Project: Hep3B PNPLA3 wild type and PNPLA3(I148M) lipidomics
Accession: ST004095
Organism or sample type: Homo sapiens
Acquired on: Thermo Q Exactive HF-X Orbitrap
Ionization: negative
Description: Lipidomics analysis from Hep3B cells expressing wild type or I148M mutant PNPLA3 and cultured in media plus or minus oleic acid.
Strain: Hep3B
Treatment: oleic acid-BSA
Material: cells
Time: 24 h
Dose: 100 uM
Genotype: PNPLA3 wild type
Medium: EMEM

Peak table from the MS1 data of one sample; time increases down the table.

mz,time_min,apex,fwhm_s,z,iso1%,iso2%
568.1191,4.02,7.5e4,5,-,-,-
428.2861,4.02,6.7e4,9,-,-,-
231.9853,4.02,4.9e4,30,-,-,-
302.8326,4.02,4.5e4,9,-,-,-
902.2820,4.02,4.3e4,12,-,-,-
719.5647,4.04,2.3e5,5,1,50,-
429.2824,4.04,2.3e5,8,1,27,-
293.1757,4.04,2.2e5,13,1,30,-
391.2620,4.04,1.7e5,10,1,20,-
455.2818,4.04,1.6e5,7,-,-,-
279.2328,4.04,1.1e5,6,-,-,-
221.1543,4.04,7.5e4,11,-,-,-
1003.6725,4.04,6.8e4,7,-,-,-
500.2077,4.04,6.5e4,5,-,-,-
632.3931,4.04,6.1e4,20,-,-,-
236.1050,4.04,5.8e4,11,-,-,-
455.3181,4.04,5.7e4,4,-,-,-
454.2855,4.04,5.7e4,12,-,-,-
239.0922,4.04,5.5e4,14,-,-,-
1092.7292,4.04,4.8e4,9,-,-,-
239.1284,4.04,4.6e4,12,-,-,-
299.2588,4.04,4.4e4,23,-,-,-
229.1442,4.04,4.3e4,13,-,-,-
227.0922,4.04,4.3e4,14,-,-,-
418.2812,4.04,4.2e4,4,-,-,-
548.2968,4.06,2.3e5,6,1,30,-
214.4571,4.06,1.1e5,15,-,-,-
610.2676,4.06,6.8e4,6,-,-,-
262.0747,4.06,6.1e4,15,-,-,-
616.2836,4.06,5.5e4,8,-,-,-
534.3563,4.09,4.4e4,11,-,-,-
299.9189,4.12,7.5e4,12,-,-,-
348.9539,4.12,4.4e4,14,-,-,-
828.4058,4.31,7.8e4,16,1,50,14
552.3673,4.74,8.6e4,16,1,39,-
464.3144,4.80,2.5e5,8,1,26,-
210.9687,4.86,5.4e4,64,-,-,-
554.3828,4.93,9.8e4,16,1,31,-
466.3303,4.93,6.6e4,9,1,26,-
582.3778,4.96,1.6e5,13,1,31,8
299.2591,4.96,6.8e4,8,1,22,-
222.8778,4.97,5.0e4,76,-,-,-
494.3254,5.01,4.2e4,8,1,30,-
635.4165,5.16,7.5e4,13,1,39,-
400.1557,5.27,7.4e4,12,-,-,-
255.2327,5.28,2.7e5,6,1,17,-
355.1582,5.28,1.2e5,13,-,-,-
371.1529,5.28,7.4e4,6,-,-,-
333.0951,5.28,5.0e4,6,-,-,-
791.6140,5.30,4.5e4,9,-,-,-
207.0882,5.31,8.6e4,15,-,-,-
239.0922,5.31,7.0e4,17,-,-,-
248.9450,5.31,5.1e4,5,-,-,-
243.1600,5.31,4.3e4,17,-,-,-
473.2824,5.33,2.3e5,16,1,27,-
766.6211,5.33,6.2e4,17,-,-,-
283.1916,5.33,4.1e4,14,-,-,-
811.5822,5.34,2.6e5,18,1,46,-
409.3112,5.34,7.1e4,18,-,-,-
249.0309,5.34,4.9e4,10,-,-,-
462.3227,5.34,4.4e4,12,-,-,-
656.8857,5.34,4.4e4,11,-,-,-
249.9635,5.36,3.6e5,18,1,23,-
210.8836,5.36,1.0e5,26,-,-,-
534.8872,5.36,5.7e4,13,-,-,-
203.0597,5.36,5.7e4,16,-,-,-
723.6259,5.36,5.4e4,14,1,56,-
829.5921,5.37,9.8e4,15,-,-,-
288.9364,5.37,9.6e4,14,-,-,-
204.9700,5.37,6.0e4,7,-,-,-
407.1688,5.37,5.6e4,23,-,-,-
295.2276,5.37,4.5e4,26,-,-,-
728.6513,5.37,4.2e4,7,-,-,-
827.5173,5.37,4.1e4,16,-,-,-
841.6238,5.37,4.1e4,19,-,-,-
550.8640,5.39,7.4e4,16,-,-,-
271.2279,5.39,5.7e4,14,-,-,-
482.8766,5.39,5.2e4,15,-,-,-
795.6358,5.40,1.4e5,19,-,-,-
368.9614,5.40,1.2e5,25,-,-,-
576.8632,5.40,1.0e5,15,-,-,-
758.5878,5.40,6.5e4,24,-,-,-
248.8868,5.40,5.6e4,14,-,-,-
466.8994,5.40,5.4e4,16,-,-,-
527.3379,5.40,5.1e4,9,-,-,-
427.1736,5.40,5.0e4,13,-,-,-
489.2773,5.40,4.6e4,9,-,-,-
229.1442,5.40,4.5e4,19,-,-,-
743.5946,5.42,2.3e5,15,1,55,-
727.6482,5.42,1.8e5,13,-,-,-
440.8886,5.42,1.5e5,14,-,-,-
508.8760,5.42,1.4e5,14,-,-,-
221.1543,5.42,8.2e4,18,-,-,-
598.8547,5.42,7.8e4,10,-,-,-
482.3356,5.42,7.4e4,16,-,-,-
315.2537,5.42,5.6e4,13,-,-,-
285.2071,5.42,5.5e4,17,-,-,-
356.9239,5.42,5.0e4,17,-,-,-
304.9139,5.43,1.7e5,14,-,-,-
520.9099,5.43,1.1e5,19,-,-,-
618.8508,5.43,7.6e4,8,-,-,-
862.5942,5.43,6.7e4,17,-,-,-
212.8814,5.43,6.4e4,28,-,-,-
462.8796,5.43,6.4e4,14,-,-,-
297.1618,5.43,5.6e4,17,-,-,-
686.8386,5.43,5.3e4,15,-,-,-
560.8864,5.43,5.1e4,15,-,-,-
332.9215,5.43,4.9e4,11,-,-,-
316.9476,5.45,3.6e5,15,-,-,-
378.9183,5.45,3.0e5,14,-,-,-
446.9055,5.45,2.4e5,14,-,-,-
242.9432,5.45,2.4e5,14,-,-,-
310.9310,5.45,2.4e5,14,-,-,-
214.4542,5.45,1.5e5,14,-,-,-
426.1715,5.45,1.4e5,15,-,-,-
294.9502,5.45,1.4e5,15,-,-,-
300.9747,5.45,1.1e5,17,-,-,-
362.9418,5.45,9.4e4,14,-,-,-
533.1432,5.45,8.1e4,13,-,-,-
585.4866,5.45,7.8e4,6,-,-,-
411.2065,5.45,7.2e4,11,-,-,-
644.8513,5.45,6.4e4,16,-,-,-
602.8752,5.45,5.7e4,14,-,-,-
556.8803,5.45,5.7e4,18,-,-,-
779.5307,5.45,5.2e4,11,-,-,-
604.8722,5.45,5.0e4,10,-,-,-
468.8964,5.45,4.7e4,13,-,-,-
325.1841,5.47,3.8e5,15,1,23,-
293.1758,5.47,3.1e5,17,1,21,-
231.9313,5.47,2.4e5,15,-,-,-
481.3323,5.47,2.1e5,16,-,-,-
339.1997,5.47,2.0e5,19,-,-,-
662.4219,5.47,1.9e5,7,1,53,-
357.2800,5.47,1.9e5,8,1,31,-
349.2360,5.47,1.9e5,11,-,-,-
452.9226,5.47,1.7e5,16,-,-,-
715.6130,5.47,1.7e5,13,1,50,39
297.1529,5.47,1.5e5,16,-,-,-
582.8806,5.47,1.4e5,15,-,-,-
417.2234,5.47,1.4e5,10,-,-,-
372.9013,5.47,1.2e5,8,-,-,-
760.5856,5.47,1.1e5,7,-,-,-
430.9300,5.47,1.0e5,11,-,-,-
348.9539,5.47,8.1e4,17,-,-,-
498.9182,5.47,8.0e4,15,-,-,-
492.8992,5.47,8.0e4,12,-,-,-
517.1480,5.47,7.9e4,11,-,-,-
456.1293,5.47,7.5e4,6,-,-,-
394.8917,5.47,7.0e4,13,-,-,-
588.8972,5.47,6.9e4,14,-,-,-
981.8607,5.47,6.8e4,10,1,81,-
366.2261,5.47,6.7e4,9,-,-,-
379.1790,5.47,6.6e4,7,-,-,-
699.6046,5.47,6.3e4,12,-,-,-
566.9048,5.47,6.2e4,15,-,-,-
311.2227,5.47,6.0e4,18,-,-,-
457.1280,5.47,5.7e4,7,-,-,-
781.5292,5.47,5.7e4,15,-,-,-
329.2332,5.47,5.5e4,17,-,-,-
461.1313,5.47,5.4e4,6,-,-,-
536.8840,5.47,5.3e4,14,-,-,-
299.2590,5.47,4.8e4,17,-,-,-
298.9572,5.47,4.7e4,13,-,-,-
285.9088,5.47,4.1e4,5,-,-,-
742.6320,5.48,3.8e5,13,1,64,-
271.0159,5.48,3.6e5,20,-,-,-
264.9343,5.48,2.3e5,15,-,-,-
514.8928,5.48,2.0e5,14,-,-,-
299.9190,5.48,1.2e5,12,-,-,-
313.2383,5.48,9.1e4,16,-,-,-
265.1479,5.48,7.4e4,13,-,-,-
424.9116,5.48,7.0e4,12,-,-,-
344.9791,5.48,7.0e4,20,-,-,-
530.8670,5.48,7.0e4,16,-,-,-
830.5944,5.48,6.8e4,10,-,-,-
400.9091,5.48,5.9e4,17,-,-,-
231.9854,5.48,5.6e4,16,-,-,-
486.9969,5.48,5.5e4,20,-,-,-
761.6020,5.48,5.2e4,15,-,-,-
211.0971,5.48,5.1e4,18,-,-,-
436.9485,5.48,4.9e4,16,-,-,-
280.9829,5.48,4.3e4,26,-,-,-
861.5922,5.50,2.0e5,17,-,-,-
839.6187,5.50,1.9e5,18,1,76,-
650.8680,5.50,7.0e4,13,-,-,-
236.1051,5.50,6.9e4,18,-,-,-
637.4322,5.50,6.5e4,12,-,-,-
624.8680,5.50,5.8e4,16,-,-,-
215.1285,5.50,4.4e4,18,-,-,-
385.9387,5.51,6.2e4,20,-,-,-
210.9687,5.83,5.4e4,92,-,-,-
533.2918,5.95,6.9e4,6,1,31,-
622.4090,5.98,8.0e4,18,-,-,-
534.3565,6.06,2.2e5,8,1,31,5
596.3936,6.06,1.2e5,16,-,-,-
508.3408,6.11,1.4e5,6,1,27,-
859.5877,6.18,2.6e5,15,1,57,25
736.5853,6.18,1.1e5,18,-,-,-
811.5823,6.18,8.4e4,17,1,64,-
764.6072,6.18,7.7e4,16,1,23,-
314.1122,6.20,6.9e4,82,-,-,-
743.5952,6.20,5.3e4,20,1,63,-
760.5857,6.20,4.1e4,30,-,-,-
727.6486,6.21,5.6e4,10,-,-,-
212.9645,6.21,5.1e4,76,-,-,-
742.6322,6.24,1.3e5,28,1,43,15
446.3764,6.24,8.8e4,11,1,45,-
839.6187,6.24,7.3e4,14,1,62,22
715.6133,6.24,7.3e4,20,-,-,-
793.6292,6.27,3.8e5,18,1,56,17
431.3166,6.79,4.5e4,4,-,-,-
494.3624,6.82,1.0e5,12,1,24,-
327.2903,6.82,5.8e4,5,-,-,-
582.4140,6.91,7.2e4,13,1,35,-
839.4873,7.00,2.7e5,6,1,51,18
758.5880,7.07,5.0e4,10,-,-,-
368.9614,7.09,9.7e4,12,-,-,-
407.1686,7.09,4.9e4,8,-,-,-
274.9768,7.09,4.2e4,12,-,-,-
232.9863,7.10,2.0e5,13,-,-,-
316.9477,7.10,1.4e5,12,-,-,-
520.9099,7.10,1.2e5,14,-,-,-
812.5856,7.10,1.0e5,11,-,-,-
743.5949,7.10,7.4e4,66,1,61,-
508.8759,7.10,4.6e4,10,-,-,-
857.5709,7.10,4.5e4,9,-,-,-
841.6280,7.12,1.7e5,9,1,47,12
815.4874,7.12,1.5e5,6,1,52,-
473.2821,7.12,9.1e4,5,1,35,-
383.1895,7.12,6.5e4,11,1,32,-
207.0883,7.12,5.9e4,9,-,-,-
829.5926,7.12,5.1e4,7,1,67,-
399.1844,7.12,4.2e4,10,-,-,-
725.6417,7.13,4.1e5,11,1,45,12
309.2798,7.13,3.3e5,6,1,17,-
283.2642,7.13,1.3e5,7,1,23,-
378.9183,7.13,1.0e5,16,-,-,-
310.9311,7.13,9.2e4,11,-,-,-
264.9344,7.13,8.2e4,11,-,-,-
425.2000,7.13,6.8e4,7,-,-,-
409.2049,7.13,6.6e4,9,1,29,-
481.3323,7.13,5.7e4,7,-,-,-
300.9752,7.13,4.9e4,12,-,-,-
440.8886,7.13,4.7e4,8,-,-,-
735.5819,7.15,3.1e5,35,1,42,37
839.6187,7.15,2.3e5,10,1,57,-
742.6318,7.15,1.8e5,13,1,51,-
811.5822,7.15,1.7e5,13,-,-,-
789.5292,7.15,1.6e5,7,1,52,23
715.6132,7.15,1.0e5,17,1,45,38
514.8928,7.15,1.0e5,9,-,-,-
446.9057,7.15,9.6e4,11,-,-,-
452.9225,7.15,8.5e4,10,-,-,-
582.8804,7.15,7.6e4,10,-,-,-
214.4522,7.15,6.9e4,13,-,-,-
773.6418,7.15,5.8e4,29,-,-,-
588.8978,7.15,5.4e4,10,-,-,-
304.9140,7.15,5.2e4,22,-,-,-
362.9416,7.15,4.9e4,11,-,-,-
355.2853,7.15,4.7e4,8,-,-,-
556.8806,7.15,4.3e4,6,-,-,-
239.0923,7.15,4.0e4,9,-,-,-
250.9644,7.16,5.6e4,11,-,-,-
593.4060,7.28,1.3e5,8,1,35,-
661.4395,7.34,5.6e4,5,1,64,-
481.3321,7.34,4.1e4,7,-,-,-
409.3111,7.36,8.6e4,34,1,31,-
691.5034,7.37,7.5e4,14,1,44,-
202.9283,7.39,4.9e4,7,-,-,-
765.4717,7.40,1.5e5,6,1,49,-
803.1973,7.40,9.4e4,4,1,61,78
223.0281,7.42,4.3e4,8,-,-,-
871.1839,7.43,4.0e4,5,1,70,-
250.9644,7.46,6.6e4,8,-,-,-
812.5856,7.48,9.1e4,5,-,-,-
1001.4774,7.48,8.7e4,6,1,62,-
1069.4640,7.48,6.0e4,4,1,64,-
760.5853,7.48,5.1e4,30,-,-,-
995.4599,7.48,4.5e4,4,-,-,-
766.5239,7.48,4.3e4,11,-,-,-
933.4899,7.49,2.0e5,6,1,74,19
839.6188,7.49,1.2e5,12,1,61,103
773.6417,7.49,4.3e4,14,1,76,-
214.4543,7.51,7.2e4,12,-,-,-
243.1600,7.54,4.3e4,30,-,-,-
650.4403,7.58,1.2e5,14,1,39,-
562.3876,7.60,3.1e5,6,1,30,8
506.3615,7.61,4.0e4,8,-,-,-
717.5192,7.63,2.0e5,12,1,49,11
694.4666,7.66,4.5e4,15,-,-,-
536.3722,7.75,1.9e5,7,1,27,6
717.4718,7.83,1.8e5,14,1,37,14
885.4906,7.91,4.0e4,8,1,62,-
843.5182,7.94,1.8e5,8,1,57,20
767.4877,8.00,9.0e4,17,1,56,-
764.5093,8.05,4.3e4,12,1,46,-
705.5191,8.14,1.6e5,11,1,41,9
743.4874,8.15,2.2e5,26,1,48,-
901.5460,8.19,6.1e4,5,1,45,-
228.9054,8.20,3.4e5,99,-,-,-
837.5289,8.20,5.8e4,6,1,53,-
829.4880,8.23,7.3e4,5,1,43,-
866.5554,8.23,4.9e4,15,-,-,-
805.5032,8.25,4.0e5,7,1,50,13
216.8792,8.26,3.9e5,4,-,-,-
299.9188,8.26,3.4e5,4,-,-,-
233.9302,8.26,2.9e5,4,-,-,-
224.8798,8.26,2.9e5,4,-,-,-
221.8784,8.26,2.7e5,4,-,-,-
232.9306,8.26,2.4e5,5,-,-,-
218.8775,8.26,2.1e5,4,-,-,-
300.0964,8.26,2.1e5,87,-,-,-
842.5557,8.26,1.1e5,18,1,50,-
202.9284,8.26,1.0e5,4,-,-,-
207.9307,8.26,1.0e5,6,-,-,-
204.9398,8.26,9.2e4,4,-,-,-
202.9390,8.26,7.5e4,4,-,-,-
234.9290,8.26,7.5e4,4,-,-,-
314.1122,8.26,7.0e4,86,-,-,-
230.9312,8.26,5.3e4,4,-,-,-
285.9085,8.26,4.1e4,7,-,-,-
238.9320,8.26,4.0e4,7,-,-,-
843.5184,8.28,3.6e5,11,1,52,19
720.4828,8.28,7.1e4,23,1,43,-
766.5250,8.29,5.1e4,10,1,54,-
296.8929,8.31,4.1e4,13,-,-,-
202.9284,8.32,1.0e5,4,-,-,-
202.9390,8.32,5.1e4,7,-,-,-
203.9407,8.32,4.2e4,11,-,-,-
735.5302,8.37,6.3e4,8,1,29,-
868.5703,8.37,6.2e4,31,1,61,-
754.5025,8.37,5.0e4,8,1,64,-
691.4554,8.39,9.2e4,15,1,32,-
690.4505,8.39,9.1e4,7,-,-,-
861.4904,8.39,5.2e4,8,-,-,-
855.5029,8.40,1.6e5,6,-,-,-
763.5608,8.42,1.3e5,17,1,42,13
1082.6484,8.42,5.1e4,6,1,59,-
820.5707,8.43,8.2e4,15,1,56,-
1269.7319,8.45,7.9e4,6,1,84,28
731.5345,8.46,9.7e4,20,-,-,-
780.5184,8.49,1.0e5,11,1,41,-
731.4885,8.51,7.1e4,16,1,54,-
804.5183,8.51,6.7e4,10,1,43,-
520.3769,8.52,1.9e5,9,1,31,-
678.4506,8.52,7.3e4,7,1,58,-
920.5953,8.54,1.1e5,7,1,49,-
856.5066,8.54,9.7e4,6,1,25,-
945.2025,8.54,5.1e4,5,1,62,58
1040.6377,8.57,1.4e5,7,1,69,27
355.3218,8.57,6.8e4,7,-,-,-
764.4982,8.57,6.3e4,6,1,39,-
329.0325,8.60,1.7e5,108,-,-,-
761.5453,8.62,3.1e5,10,1,47,-
708.4609,8.63,2.5e5,7,1,43,11
805.4876,8.65,1.4e5,6,1,57,-
1370.7788,8.68,5.9e4,5,1,50,-
869.5339,8.69,3.0e5,6,1,61,-
242.9943,8.69,7.0e4,5,-,-,-
757.5025,8.71,8.9e4,15,-,-,-
522.3932,8.71,8.2e4,15,1,44,-
743.4863,8.72,2.5e5,7,1,45,-
717.4714,8.72,1.1e5,22,1,46,-
901.5441,8.72,8.6e4,5,1,57,-
872.5433,8.72,7.5e4,12,-,-,-
693.4713,8.72,7.0e4,6,-,-,-
348.9539,8.72,6.7e4,31,-,-,-
594.4349,8.74,6.9e4,5,-,-,-
271.0158,8.75,3.7e5,38,-,-,-
212.9104,8.75,2.4e5,94,-,-,-
691.5553,8.75,7.0e4,19,-,-,-
280.9829,8.75,5.3e4,11,-,-,-
212.9787,8.77,3.6e5,112,-,-,-
666.4503,8.77,1.8e5,5,1,33,-
718.5742,8.77,1.5e5,26,-,-,-
842.5554,8.77,8.8e4,36,-,-,-
845.5327,8.77,5.4e4,16,1,75,-
311.2226,8.77,4.3e4,6,-,-,-
891.5209,8.77,4.3e4,7,-,-,-
804.5766,8.77,4.3e4,15,-,-,-
1167.6997,8.78,2.1e5,6,1,59,28
815.5613,8.78,1.5e5,27,1,69,-
861.4899,8.78,7.7e4,6,1,72,-
762.5083,8.78,6.7e4,9,-,-,-
831.5121,8.78,6.3e4,7,-,-,-
781.5007,8.78,4.4e4,5,-,-,-
207.0882,8.80,8.3e4,14,-,-,-
359.0706,8.80,6.6e4,15,-,-,-
430.0690,8.80,5.7e4,15,-,-,-
660.4305,8.80,4.1e4,10,-,-,-
610.4452,8.81,1.4e5,15,-,-,-
344.9790,8.81,6.4e4,14,-,-,-
313.2384,8.83,7.7e4,10,-,-,-
283.1914,8.83,4.2e4,6,-,-,-
407.1685,8.86,1.4e5,66,-,-,-
890.5165,8.86,1.1e5,19,-,-,-
337.3111,8.86,8.9e4,5,-,-,-
210.8836,8.86,6.0e4,10,-,-,-
264.9342,8.87,9.1e4,51,-,-,-
1018.4658,8.87,8.1e4,13,-,-,-
